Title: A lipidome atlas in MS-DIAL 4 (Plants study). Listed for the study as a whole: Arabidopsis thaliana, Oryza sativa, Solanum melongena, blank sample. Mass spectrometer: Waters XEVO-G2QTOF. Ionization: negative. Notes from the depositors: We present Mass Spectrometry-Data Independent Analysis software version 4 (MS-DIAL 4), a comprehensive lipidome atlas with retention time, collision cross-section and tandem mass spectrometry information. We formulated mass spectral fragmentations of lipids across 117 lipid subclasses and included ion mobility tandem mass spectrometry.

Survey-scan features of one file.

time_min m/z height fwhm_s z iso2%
10.55 190.8899 2.8e2 4 - -
10.55 130.9919 2.9e2 6 - -
10.55 201.9576 2.7e2 2 - -
10.55 112.9861 2.6e2 2 - -
10.55 243.9587 2.5e2 1 - -
10.56 142.8812 4.4e2 2 - -
10.56 150.0692 3.9e2 2 - -
10.56 224.9013 3.0e2 2 - -
10.57 231.9314 3.8e2 4 - -
10.57 245.9497 2.4e2 1 - -
10.57 144.8844 4.2e2 4 - -
10.57 102.9305 2.7e2 1 - -
10.58 112.9966 3.0e2 3 - -
10.58 162.8904 2.5e2 3 - -
10.58 159.9785 4.2e2 2 - -
10.58 134.0379 3.8e2 4 - -
10.58 125.0360 2.9e2 3 - -
10.58 197.8051 2.8e2 2 - -
10.59 144.8805 4.1e2 4 - -
10.59 671.4813 2.2e2 2 - -
10.59 146.9666 4.1e2 5 - -
10.59 201.9490 3.1e2 2 - -
10.60 257.8181 3.7e2 4 - -
10.60 245.9474 2.9e2 3 - -
10.60 485.2833 2.6e2 3 - -
10.60 231.9361 2.9e2 2 - -
10.61 112.0442 2.3e2 2 - -
10.61 923.8750 2.3e2 2 - -
10.62 187.9409 5.2e2 4 - -
10.62 197.8103 3.1e2 1 - -
10.62 174.9557 2.8e2 1 - -
10.63 162.8946 5.3e2 2 - -
10.63 160.8903 3.1e2 3 - -
10.63 122.0346 2.6e2 3 - -
10.63 111.0154 2.3e2 2 - -
10.64 201.9609 2.7e2 1 - -
10.65 195.8086 4.1e2 2 - -
10.65 485.2888 3.3e2 2 - -
10.65 693.4454 3.3e2 2 - -
10.65 148.0505 2.4e2 7 - -
10.66 142.8830 5.2e2 4 - -
10.66 257.8158 3.3e2 1 - -
10.66 243.9544 2.8e2 5 - -
10.66 137.0096 2.5e2 3 - -
10.66 159.9749 5.6e2 3 - -
10.66 255.8227 3.2e2 3 - -
10.66 102.9341 2.5e2 2 - -
10.66 124.0534 4.7e2 3 - -
10.66 101.9333 3.5e2 3 - -
10.66 150.0658 2.7e2 2 - -
10.67 187.9442 6.8e2 3 - -
10.67 204.9372 3.1e2 3 - -
10.67 158.8951 2.3e2 2 - -
10.68 146.9649 4.5e2 2 - -
10.68 695.4637 3.3e2 4 - -
10.69 156.8948 3.2e2 1 - -
10.69 245.9491 4.6e2 3 - -
10.69 219.8451 2.7e2 2 - -
10.69 123.0588 2.7e2 2 - -
10.70 322.7129 2.6e2 2 - -
10.70 120.0568 2.4e2 1 - -
10.70 134.0376 4.2e2 3 - -
10.70 127.0541 3.6e2 3 - -
10.70 122.0371 2.2e2 2 - -
10.71 106.0402 5.0e2 4 - -
10.71 127.0489 4.3e2 3 - -
10.71 146.9672 3.3e2 2 - -
10.71 177.9114 2.9e2 2 - -
10.72 157.9335 2.7e2 2 - -
10.72 231.9280 4.7e2 3 - -
10.72 243.9516 3.9e2 1 - -
10.72 112.9859 2.2e2 4 - -
10.72 123.0552 5.2e2 5 - -
10.72 144.8797 5.0e2 4 - -
10.72 231.9340 3.6e2 6 - -
10.72 122.0336 2.9e2 3 - -
10.72 121.0310 2.5e2 3 - -
10.73 485.2812 2.8e2 2 - -
10.73 125.0357 2.4e2 2 - -
10.74 116.9263 3.1e2 1 - -
10.74 130.9925 3.0e2 7 - -
10.74 162.8940 4.1e2 2 - -
10.74 201.9581 3.6e2 2 - -
10.74 245.9455 3.5e2 2 - -
10.74 160.8950 2.9e2 1 - -
10.74 322.7189 2.6e2 3 - -
10.74 102.9294 2.5e2 1 - -
10.75 879.8527 6.4e2 2 - -
10.75 671.4667 2.2e2 2 - -
10.76 226.8995 2.3e2 4 - -
10.77 144.9210 2.5e2 3 - -
10.77 159.9722 3.0e2 3 - -
10.77 146.9669 3.4e2 5 - -
10.78 136.0524 3.2e2 2 - -
10.78 669.4445 2.7e2 2 - -
10.79 134.0366 3.8e2 2 - -
10.79 142.8814 3.8e2 5 - -
10.80 257.8199 3.9e2 4 - -
10.80 159.8925 2.7e2 5 - -
10.80 137.0352 2.5e2 1 - -
